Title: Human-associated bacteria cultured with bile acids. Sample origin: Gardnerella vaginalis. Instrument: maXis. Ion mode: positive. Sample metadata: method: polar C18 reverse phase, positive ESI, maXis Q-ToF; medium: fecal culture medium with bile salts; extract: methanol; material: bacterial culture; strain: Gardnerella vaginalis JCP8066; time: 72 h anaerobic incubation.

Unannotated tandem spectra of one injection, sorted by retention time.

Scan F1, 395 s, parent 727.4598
strong (>30%): 727.458
medium (5-30%): 582.785 495.202 458.862 360.326 348.905 320.867 264.922 184.074 156.138

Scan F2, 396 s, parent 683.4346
strong (>30%): 683.437
medium (5-30%): 543.379 487.436 345.236 336.281 253.880 226.951 224.882 181.076 128.951

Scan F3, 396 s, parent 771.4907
strong (>30%): 771.482 357.284 226.952
medium (5-30%): 704.466 430.918 396.817 362.927 358.283 242.933 158.961

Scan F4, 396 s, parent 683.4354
strong (>30%): 683.433
medium (5-30%): 647.425 472.744 455.233 443.869 339.161 337.196 242.860 217.078 216.938

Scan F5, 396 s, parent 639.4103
strong (>30%): 639.406
medium (5-30%): 226.954 200.956 90.979
weak (<5%): 599.144 298.956 286.808 244.844 242.854 218.921

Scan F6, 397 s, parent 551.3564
strong (>30%): 551.358
medium (5-30%): 535.292 425.222 342.867 282.884 280.909 184.075 158.963 111.122 90.976

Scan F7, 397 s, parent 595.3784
strong (>30%): 595.387
medium (5-30%): 592.375 591.417 466.251 432.242 320.861 252.880 213.055 211.036 170.069

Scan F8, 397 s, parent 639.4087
strong (>30%): 639.409
medium (5-30%): 573.218 483.258 405.013 382.224 378.832 350.802 323.284 226.953 141.021

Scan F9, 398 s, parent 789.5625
strong (>30%): 789.564 397.275 184.076
medium (5-30%): 673.270 378.910 320.868 226.952 216.947 200.950 158.960

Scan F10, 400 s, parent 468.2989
strong (>30%): 468.306
medium (5-30%): 343.217 303.143 276.825 245.167 217.934 140.066 128.955 127.108 80.949

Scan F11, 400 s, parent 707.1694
strong (>30%): 707.169
medium (5-30%): 567.229 226.951 216.925 200.957 185.080 184.071 167.054 163.033 90.977

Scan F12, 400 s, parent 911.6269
strong (>30%): 911.624 226.952
medium (5-30%): 661.168 639.747 572.842 426.840 362.930 309.177 242.846 218.960

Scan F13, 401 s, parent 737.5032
strong (>30%): 737.504
medium (5-30%): 673.508 582.805 563.172 557.125 540.994 252.874 226.951 200.951 128.958

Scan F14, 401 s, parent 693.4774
strong (>30%): 693.477
medium (5-30%): 352.911 226.952 216.926 200.956 184.076 158.966 90.979
weak (<5%): 691.463 673.502

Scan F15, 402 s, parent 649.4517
strong (>30%): 649.451
medium (5-30%): 647.424 646.443 378.939 357.228 200.954 174.942
weak (<5%): 646.853 383.344 240.927

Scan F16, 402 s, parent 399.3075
strong (>30%): 399.310
medium (5-30%): 355.220 331.230 301.210 298.267 287.121 255.193 157.016 144.990 118.024

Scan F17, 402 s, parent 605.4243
strong (>30%): 605.422 200.953
medium (5-30%): 459.821 341.213 264.927 244.980 226.958 210.186 204.990 90.976

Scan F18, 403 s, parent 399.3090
strong (>30%): 399.305
medium (5-30%): 339.117 329.208 300.298 298.271 238.006 163.060 128.955 127.069 115.964

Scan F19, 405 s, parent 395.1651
strong (>30%): 395.166
medium (5-30%): 376.225 335.104 329.201 298.264 169.121 105.069 94.041 90.976 80.945

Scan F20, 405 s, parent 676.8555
strong (>30%): 200.952
medium (5-30%): 662.155 617.443 417.302 336.926 226.954 198.197 184.078 158.965 135.002

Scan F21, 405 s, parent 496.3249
strong (>30%): 496.330 226.949 158.964 90.978
medium (5-30%): 494.289 490.802 351.243 295.861 280.897 108.986

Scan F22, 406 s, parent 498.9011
strong (>30%): 497.326 496.335 226.952 158.963 90.977
medium (5-30%): 497.238 496.827 229.057 184.891 159.966

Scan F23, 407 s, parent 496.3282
strong (>30%): 226.952 158.965 90.977
medium (5-30%): 496.334 447.759 438.192 405.143 244.855 184.076 117.090

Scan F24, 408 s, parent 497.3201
strong (>30%): 497.322 226.952 158.963 90.977
medium (5-30%): 495.569 495.324 453.252 109.066 97.104 83.059

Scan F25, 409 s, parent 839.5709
strong (>30%): 839.568 362.926 226.953
medium (5-30%): 780.588 431.921 430.915 377.253 294.941 158.965 90.977

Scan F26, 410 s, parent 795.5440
strong (>30%): 795.547
medium (5-30%): 573.321 524.833 355.270 336.924 320.867 226.947 184.077
weak (<5%): 735.422 200.951

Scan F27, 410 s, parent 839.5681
strong (>30%): 839.575 362.925 226.952
medium (5-30%): 780.592 431.902 430.919 294.938 244.958 200.949 158.966

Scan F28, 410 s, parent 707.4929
strong (>30%): 707.493
medium (5-30%): 200.951 90.976
weak (<5%): 446.908 336.926 238.968 227.957 226.951 184.072 158.968

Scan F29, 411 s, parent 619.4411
strong (>30%): 619.440
medium (5-30%): 540.003 477.989
weak (<5%): 558.012 541.000 413.972 393.969 371.969 351.966 204.974

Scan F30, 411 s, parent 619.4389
strong (>30%): 619.440
medium (5-30%): 558.017 540.005 477.984 475.996 415.972 393.974
weak (<5%): 455.982 413.980 352.941

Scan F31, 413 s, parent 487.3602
strong (>30%): 487.361
medium (5-30%): 432.236 158.962
weak (<5%): 437.256 434.254 349.211 226.956 216.928 151.062 90.978

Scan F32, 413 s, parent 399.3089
strong (>30%): 399.309
medium (5-30%): 395.948 355.278 298.274 159.125 128.954
weak (<5%): 353.136 264.240 91.053 82.943

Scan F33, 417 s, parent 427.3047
strong (>30%): 427.302 158.965 90.976
medium (5-30%): 425.287 315.123 281.114 226.952 184.893 158.910 81.067

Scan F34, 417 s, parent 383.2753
strong (>30%): 383.274
medium (5-30%): 365.316 343.258 326.209 242.089 229.200 200.158 186.886 131.084 84.081

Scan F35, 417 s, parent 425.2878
strong (>30%): 425.283
medium (5-30%): 363.216 362.300 315.129 313.289 242.847 221.921 187.152 100.074 82.945

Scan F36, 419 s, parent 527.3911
strong (>30%): 527.392
medium (5-30%): 524.618 457.318 353.297 271.161 253.882 252.892 226.952 158.966 90.979
